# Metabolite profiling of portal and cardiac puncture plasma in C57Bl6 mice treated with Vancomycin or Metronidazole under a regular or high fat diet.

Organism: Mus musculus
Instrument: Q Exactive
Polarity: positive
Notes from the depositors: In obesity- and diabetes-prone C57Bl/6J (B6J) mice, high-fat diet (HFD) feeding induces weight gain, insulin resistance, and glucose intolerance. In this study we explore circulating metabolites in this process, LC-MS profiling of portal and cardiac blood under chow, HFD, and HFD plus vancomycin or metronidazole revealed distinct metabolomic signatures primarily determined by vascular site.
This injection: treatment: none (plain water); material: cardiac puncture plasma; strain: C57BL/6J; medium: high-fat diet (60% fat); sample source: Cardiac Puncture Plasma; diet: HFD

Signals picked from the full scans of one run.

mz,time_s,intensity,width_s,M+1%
387.355,334,2.3e5,3,28
136.061,334,8.2e5,3,-
214.084,334,2.5e5,10,-
360.336,334,1.1e6,4,27
428.246,334,2.9e5,9,19
385.086,334,2.0e6,3,17
782.598,334,1.3e6,4,51
85.393,334,1.8e5,3,-
126.054,334,1.6e5,64,-
388.391,335,5.0e5,3,-
186.075,335,3.1e5,12,-
762.499,335,2.0e5,4,52
780.581,336,9.5e5,9,45
267.153,336,5.2e5,6,-
84.945,336,2.2e5,3,-
750.536,336,2.3e6,4,44
639.442,336,1.6e5,8,42
728.552,336,6.8e5,3,46
342.370,337,2.3e5,3,-
394.321,337,1.8e5,3,25
474.203,337,1.6e5,4,24
726.537,337,7.0e5,3,47
332.307,337,3.2e5,6,21
738.501,337,1.8e5,3,61
771.561,337,1.6e5,6,-
742.532,338,2.2e6,3,48
700.521,338,5.7e5,3,42
745.492,338,3.2e5,3,46
778.529,338,1.9e5,3,48
307.163,338,1.7e5,3,-
276.068,338,1.4e6,4,13
758.597,338,4.7e5,4,59
82.726,338,1.8e5,3,-
366.289,339,5.8e5,4,-
747.565,339,2.5e5,3,28
185.127,340,6.4e5,4,10
760.612,340,2.0e5,4,49
368.286,340,2.0e5,4,-
173.091,340,1.9e5,5,-
730.568,340,1.7e6,3,47
348.323,340,2.3e5,7,25
690.475,340,1.8e5,6,-
732.583,341,7.1e5,3,46
716.516,341,2.0e6,3,42
677.241,341,3.3e5,7,42
571.425,341,3.0e5,3,70
719.533,341,2.0e5,3,-
81.017,342,2.5e6,6,-
270.313,342,7.6e5,4,18
702.537,342,3.3e5,3,47
704.552,342,2.9e5,3,48
665.483,342,2.0e5,3,61
619.442,342,2.8e5,3,49
231.082,343,2.6e5,11,-
144.981,343,9.8e5,8,-
340.355,343,1.7e6,5,24
496.204,344,3.3e5,4,-
374.339,344,4.4e5,4,33
130.158,344,1.3e6,22,-
361.271,345,4.5e5,3,27
468.438,345,5.4e5,3,32
254.158,345,3.6e5,11,-
262.178,345,3.6e5,7,-
335.092,345,2.6e5,6,15
621.298,345,2.1e5,3,-
157.060,346,5.6e5,4,-
256.298,346,2.3e5,5,20
242.282,346,1.8e5,5,16
130.158,346,2.0e6,2,-
74.096,346,2.6e6,24,-
417.072,346,2.1e5,3,19
299.159,347,3.5e5,3,16
314.339,348,2.0e5,4,-
440.407,348,9.1e5,3,34
112.050,348,4.5e5,4,3
124.086,348,3.2e5,6,-
258.106,348,4.0e5,4,12
312.324,348,3.7e5,7,-
346.308,349,1.8e6,4,26
173.091,349,3.7e5,4,10
615.174,349,2.6e5,3,45
516.191,349,1.1e6,5,26
102.127,349,4.6e5,39,-
593.438,349,3.4e5,3,27
270.313,349,1.6e5,3,21
228.267,349,1.8e6,4,17
286.308,349,2.7e5,3,25
166.071,349,8.2e5,1,-
214.084,349,1.7e5,5,-
342.370,350,8.9e5,5,26
593.940,350,2.1e5,3,45
259.200,350,1.9e5,5,-
388.251,350,1.9e6,5,-
340.391,350,6.8e5,3,24
372.240,351,2.8e5,3,31
389.254,351,3.5e5,5,16
358.225,351,2.8e5,3,27
203.051,351,1.1e6,1,6
162.075,351,3.5e5,1,-
137.045,351,2.1e5,1,-
114.066,351,2.1e5,6,-
180.086,351,1.8e5,1,-
139.049,352,2.0e6,4,6
102.127,352,5.2e5,4,-
188.053,352,2.9e5,3,-
379.235,352,2.0e5,3,25
603.289,352,2.2e5,4,36
258.277,352,7.8e5,3,16
272.256,352,4.4e5,3,16
337.209,353,1.7e5,4,24
312.360,353,9.2e5,3,22
472.272,353,6.2e5,7,24
242.282,353,3.3e5,3,18
277.087,353,1.7e5,5,-
300.287,354,2.8e5,3,23
211.043,354,2.1e5,6,-
200.236,354,1.6e6,4,14
186.221,354,6.1e5,4,16
244.077,354,6.1e5,5,10
169.075,354,5.4e5,3,11
318.277,354,4.2e5,5,27
328.318,354,2.3e5,3,22
302.303,354,2.1e5,3,-
102.127,354,5.7e5,2,-
173.077,354,2.7e5,21,-
314.339,355,2.3e5,7,22
430.386,355,3.2e5,3,30
348.323,355,6.9e5,5,27
245.184,355,6.8e5,6,15
226.142,356,1.7e5,6,14
570.116,356,1.5e6,3,30
200.091,356,2.2e5,7,-
246.093,356,2.0e5,4,-
323.194,357,4.5e5,3,19
284.329,357,8.2e5,3,20
560.324,357,1.7e5,6,32
230.246,357,1.4e6,3,16
216.031,357,6.7e5,5,9
331.037,357,4.5e5,4,12
615.450,357,3.4e5,3,58
231.169,358,9.7e5,5,13
459.200,358,2.3e5,3,-
87.055,358,2.8e5,17,-
402.355,358,2.4e5,3,29
369.136,358,1.9e5,3,19
144.981,359,1.9e6,10,-
102.127,359,6.1e5,4,-
172.205,359,2.4e5,3,17
339.204,360,5.4e5,3,27
150.054,360,1.8e5,4,-
217.153,360,2.3e6,6,10
314.303,360,2.6e5,3,22
218.047,360,9.6e5,4,-
509.157,360,7.7e5,4,22
113.053,360,2.1e5,5,-
320.292,361,2.0e5,4,-
143.153,361,1.6e5,26,-
330.243,361,1.9e5,3,-
245.094,361,5.5e5,5,-
282.046,362,2.8e5,3,11
130.060,362,4.9e5,5,-
182.189,362,3.4e5,4,15
630.164,362,2.8e5,2,36
465.811,363,6.8e5,3,12
469.807,363,2.4e5,3,-
353.220,363,1.6e6,3,26
186.221,363,5.0e5,3,-
463.813,363,2.1e5,3,-
434.154,363,2.7e5,3,-
202.215,364,6.2e5,3,16
96.769,364,2.2e5,3,-
391.071,364,2.0e5,3,-
409.063,364,1.2e6,3,21
773.154,364,5.5e5,2,29
198.184,364,4.6e5,72,18
306.240,364,2.4e5,3,-
139.020,364,2.2e5,3,-
171.148,364,5.5e5,71,-
425.037,364,5.3e5,3,-
157.169,364,2.1e5,3,-
246.093,364,2.0e5,3,-
285.186,365,1.9e5,3,-
324.194,365,1.7e5,2,-
295.285,365,1.7e5,2,-
135.101,365,2.7e5,68,-
139.122,365,2.1e5,20,-
163.132,365,7.1e5,74,-
420.175,365,4.3e5,3,23
637.463,365,4.0e5,3,43
183.091,365,1.6e5,3,-
250.078,366,1.4e6,5,-
228.267,366,7.1e5,3,19
101.070,366,4.8e5,12,-
202.052,367,4.4e5,4,9
87.055,367,2.3e5,4,-
302.193,367,1.7e5,3,15
131.162,367,2.6e6,1,-
432.277,367,1.5e6,5,20
430.227,367,3.9e5,3,19
628.323,367,3.4e5,3,34
87.055,367,2.5e5,4,-
283.172,367,2.1e5,5,17
171.185,367,2.0e5,31,-
228.096,368,1.3e6,4,-
102.127,368,7.7e5,13,-
477.167,368,3.2e5,3,26
300.287,368,3.9e5,4,21
81.017,369,1.2e6,3,2
124.086,369,5.0e5,21,-
516.298,369,1.1e6,6,25
173.077,369,3.6e5,6,-
521.254,369,1.8e5,5,30
245.088,369,5.7e5,3,-
206.080,369,4.9e5,4,12
173.106,369,4.8e5,3,13
136.075,369,3.3e5,4,-
258.107,369,1.8e5,3,-
289.038,369,2.4e5,3,12
292.225,369,2.3e5,3,24
101.070,370,5.0e5,5,-
144.981,370,2.1e6,12,-
146.979,370,1.3e6,21,5
276.197,370,4.6e5,3,17
124.075,370,2.3e5,3,-
187.143,370,1.7e5,2,-
231.115,371,6.6e5,65,-
264.078,371,5.4e5,2,8
203.051,371,2.7e5,2,-
132.047,371,1.7e5,3,-
366.106,371,1.7e5,2,-
274.181,371,2.3e6,3,-
79.023,371,1.9e5,1,-
86.059,371,8.4e5,3,-
257.155,371,2.4e5,2,-
100.075,371,2.4e5,69,-
286.153,372,3.2e5,2,-
353.097,372,2.7e5,2,-
151.061,372,2.3e5,3,-
365.102,372,1.4e6,3,-
474.202,372,5.8e5,3,-
354.135,372,4.8e5,3,-
275.184,372,4.5e5,2,-
189.122,372,2.9e5,2,-
255.078,372,2.4e6,3,-
167.015,372,1.8e6,1,-
232.062,372,1.2e6,3,-
105.064,372,7.1e5,3,-
247.079,372,3.8e5,1,-
183.111,372,1.9e5,2,-
343.120,372,9.0e5,2,-
253.116,372,8.4e5,2,-
544.240,372,6.1e5,2,-
369.381,373,1.3e6,2,-
77.037,373,1.3e6,1,-
639.919,373,9.8e5,2,-
120.056,373,6.4e5,2,-
77.037,374,1.6e6,1,-
171.075,374,1.4e6,1,-
107.048,374,5.3e5,1,-
78.045,374,2.1e6,2,-
208.042,374,2.1e6,3,-
206.033,374,1.9e6,2,-
91.053,374,6.3e5,4,-
123.060,375,2.2e6,1,-
118.064,375,1.9e6,4,-
408.280,375,8.4e5,4,-
159.919,375,6.7e5,4,-
230.043,376,2.0e6,2,-
144.080,376,1.9e6,3,-
639.913,376,1.7e6,2,-
159.977,376,1.6e6,3,-
120.056,376,7.7e5,2,-
159.980,376,1.7e6,4,-
248.166,377,1.7e6,3,-
706.098,377,1.1e6,4,-
127.018,377,1.1e6,5,-
354.135,377,7.0e5,1,-
523.045,378,1.2e6,3,-
773.069,378,9.2e5,2,-
122.096,378,5.5e5,12,-
378.044,378,4.8e5,2,-
108.011,378,2.5e6,4,-
127.021,378,2.2e6,3,-
398.030,378,1.5e6,4,-
143.048,378,9.5e5,2,-
503.058,378,8.1e5,2,-
648.057,378,1.8e5,1,-
273.016,379,6.8e5,2,-
309.178,379,3.1e5,2,-
333.124,379,3.9e5,2,-
252.033,379,3.6e5,1,-
260.101,379,3.0e5,2,-
163.132,379,7.6e5,19,-
319.109,379,4.9e5,3,-
149.999,379,4.7e5,3,-
140.999,379,4.3e5,18,-
171.185,379,2.9e5,17,-
158.026,380,8.4e5,21,-
80.024,380,5.2e5,15,-
286.272,380,5.1e5,3,-
278.123,380,3.9e5,3,-
548.272,380,2.2e5,2,-
467.295,380,2.2e5,2,-
681.486,380,2.0e5,2,-
146.979,380,6.6e5,8,-
300.199,380,2.6e5,12,-
81.017,380,9.4e5,18,-
169.985,380,8.4e5,4,-
123.091,380,2.1e5,3,-
103.053,380,1.8e5,2,-
116.106,380,2.5e5,13,-
341.081,380,2.3e5,2,-
100.075,380,2.3e5,12,-
146.153,380,1.7e5,2,-
195.122,381,1.1e6,17,13
114.091,381,1.9e5,5,-
111.091,381,1.9e5,5,-
173.164,381,7.0e5,3,12
438.295,381,5.1e5,3,-
257.093,381,4.7e5,3,-
83.060,381,4.5e5,17,-
132.101,381,4.4e5,3,-
199.041,381,2.8e5,3,-
141.065,381,2.8e5,3,-
139.122,381,2.3e5,10,-
457.310,381,2.2e5,3,43
240.179,381,2.2e5,5,-
143.153,381,2.1e5,18,-
344.225,381,1.7e5,2,-
451.087,381,1.7e5,3,-
481.309,381,2.1e5,2,-
605.918,381,1.7e5,3,73
151.096,382,6.0e5,16,-
220.107,382,2.5e5,3,-
145.169,382,1.8e5,5,-
327.065,382,1.5e6,4,12
476.303,382,1.3e6,4,25
196.153,382,1.6e5,3,-
349.119,383,2.6e5,2,-
548.272,383,2.8e5,3,34
75.099,383,2.7e5,8,-
423.268,383,1.8e5,3,-
528.294,383,1.7e5,2,-
77.038,383,1.6e5,4,-
255.078,383,1.6e5,3,-
560.323,384,1.4e6,6,27
103.053,384,2.4e5,2,-
233.127,384,3.3e5,4,-
160.075,384,2.0e5,3,-
455.331,384,1.8e5,3,-
261.129,384,1.7e5,3,-
481.259,384,1.6e5,3,-
244.081,384,1.2e6,4,-
204.039,384,6.7e5,5,-
565.279,384,5.3e5,4,28
304.152,384,2.5e5,4,-
121.064,384,8.1e5,4,-
626.122,384,5.3e5,3,43
524.272,384,3.0e5,4,33
380.157,384,2.0e5,3,-
226.052,385,2.6e6,4,11
604.141,385,2.3e6,3,27
425.078,385,1.9e6,4,18
504.304,385,4.7e5,4,40
121.087,385,2.8e5,4,-
167.015,385,2.4e5,5,-
514.610,385,1.7e5,2,-
447.060,385,1.7e5,5,-
246.015,385,1.1e6,6,-
138.090,385,5.1e5,4,-
365.131,385,2.0e5,2,-
258.190,385,1.9e5,3,-
217.103,385,2.7e5,8,-
262.117,385,2.3e5,3,-
316.209,385,2.0e5,3,-
128.070,385,1.9e5,16,-
128.081,386,1.7e5,3,-
480.306,386,2.3e6,3,28
118.064,386,2.8e5,13,-
308.192,386,1.8e5,3,-
193.096,386,1.0e6,3,15
205.096,386,5.1e5,3,-
512.464,386,2.4e5,3,-
264.050,387,5.5e5,3,8
244.225,387,3.9e5,2,-
124.086,387,5.6e5,18,-
272.231,387,2.9e5,3,-
468.305,387,2.1e5,3,-
277.174,387,1.9e5,3,-
315.135,388,7.3e5,3,20
500.271,388,3.5e5,3,33
441.279,388,3.1e5,3,14
285.288,388,1.8e5,4,-
476.272,388,6.4e5,3,32
385.376,388,4.7e5,3,-
203.109,388,2.0e5,3,-
443.294,389,1.3e6,4,25
220.135,389,5.2e5,3,7
468.342,389,1.6e5,3,-
315.225,389,1.6e5,2,-
